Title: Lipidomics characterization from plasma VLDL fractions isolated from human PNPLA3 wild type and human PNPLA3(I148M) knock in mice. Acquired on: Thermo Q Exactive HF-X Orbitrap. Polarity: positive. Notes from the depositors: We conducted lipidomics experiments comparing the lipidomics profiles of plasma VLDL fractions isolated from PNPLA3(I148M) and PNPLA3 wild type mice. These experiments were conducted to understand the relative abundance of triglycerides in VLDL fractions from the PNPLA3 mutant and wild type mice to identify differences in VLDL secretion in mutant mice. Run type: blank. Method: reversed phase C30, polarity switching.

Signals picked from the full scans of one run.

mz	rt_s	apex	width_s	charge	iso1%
443.3345	3	1.8e5	4	-	-
379.0135	3	1.5e5	4	-	-
317.9356	3	1.5e5	3	-	-
243.0192	3	1.3e5	4	-	-
338.3417	3	1.2e5	4	-	-
487.3605	3	1.2e5	4	-	-
286.0245	52	9.5e4	10	-	-
260.0453	52	8.2e4	10	-	-
238.0638	52	7.1e4	7	-	-
243.0193	52	6.5e4	22	-	-
259.0939	60	7.1e4	34	-	-
202.1801	60	6.9e4	14	-	-
369.2976	60	6.5e4	89	-	-
226.9514	61	1.8e5	14	-	-
275.1099	61	1.5e5	6	-	-
231.0839	61	1.0e5	5	-	-
283.2244	61	8.4e4	31	-	-
261.1304	63	1.9e5	19	-	-
201.0733	63	8.9e4	13	-	-
231.1200	64	1.5e5	14	-	-
226.1649	64	7.8e4	15	-	-
201.1098	64	7.1e4	9	-	-
325.2483	66	7.1e4	9	-	-
242.1749	66	7.0e4	27	-	-
257.1357	67	1.4e5	21	-	-
230.1750	68	1.4e5	19	-	-
210.1698	68	7.9e4	14	-	-
245.1858	69	1.0e5	11	-	-
358.2072	69	9.0e4	15	-	-
277.1283	70	1.6e5	13	-	-
402.2331	70	6.7e4	14	-	-
294.1546	71	1.4e5	13	-	-
363.2851	71	1.0e5	12	-	-
235.1646	71	8.5e4	12	-	-
229.1045	71	7.3e4	28	-	-
266.1962	71	6.7e4	21	-	-
216.1957	71	6.6e4	13	-	-
322.1860	72	1.1e5	16	-	-
318.1908	72	1.0e5	9	-	-
314.1808	72	9.5e4	13	-	-
216.1593	72	8.9e4	14	-	-
222.1471	72	8.4e4	14	-	-
252.2167	72	8.0e4	10	-	-
212.1642	72	7.5e4	19	-	-
266.1728	73	1.1e5	11	-	-
236.1621	73	9.2e4	8	-	-
286.2373	73	9.0e4	11	-	-
221.1489	73	8.1e4	13	-	-
251.1959	74	1.1e5	10	-	-
271.2265	75	1.0e5	13	-	-
310.2351	75	7.8e4	13	-	-
260.1491	75	6.5e4	18	-	-
211.1092	76	8.9e4	9	-	-
229.1991	77	1.4e5	13	-	-
302.1960	80	6.4e4	27	-	-
375.3578	83	1.2e5	8	-	-
239.1405	85	8.0e4	9	-	-
288.2895	85	7.2e4	10	-	-
236.1645	85	7.2e4	9	-	-
401.3736	86	1.0e5	9	-	-
353.0783	86	8.1e4	16	-	-
267.1719	95	1.4e5	13	-	-
445.4000	99	8.1e4	14	-	-
473.4315	101	7.1e4	53	-	-
389.2153	104	7.3e4	11	-	-
431.2176	107	1.4e5	11	-	-
359.3629	107	1.2e5	16	-	-
381.1098	107	1.0e5	10	-	-
471.4159	107	6.8e4	16	-	-
385.3787	111	1.2e5	18	-	-
443.4206	117	1.7e5	14	1	24
457.4169	126	9.1e4	8	-	-
411.3943	129	8.3e4	22	-	-
290.0745	130	9.0e4	215	-	-
328.3208	132	8.3e4	14	-	-
343.3681	135	1.6e5	13	-	-
228.2686	135	7.1e4	147	-	-
686.2020	135	6.5e4	74	-	-
483.4329	136	9.8e4	14	-	-
445.3998	136	7.7e4	9	-	-
328.2538	137	7.7e4	46	-	-
479.4188	140	7.5e4	15	-	-
471.4158	148	7.7e4	12	-	-
369.3838	148	1.7e5	18	-	-
415.3895	150	6.8e4	10	-	-
201.0083	153	1.7e5	6	-	-
429.4052	153	1.6e5	9	1	27
305.1570	153	1.5e5	6	-	-
564.3591	153	6.7e4	30	-	-
266.2841	165	1.9e5	13	-	-
291.2722	168	9.9e4	347	-	-
371.1013	176	7.5e4	54	-	-
480.1573	178	7.8e4	22	-	-
441.3299	178	7.1e4	59	-	-
485.4489	183	8.4e4	8	-	-
481.4343	184	6.7e4	10	-	-
275.1463	186	6.7e4	25	-	-
485.4678	191	1.5e5	10	-	-
720.5259	201	7.3e4	6	-	-
777.5765	201	6.9e4	212	-	-
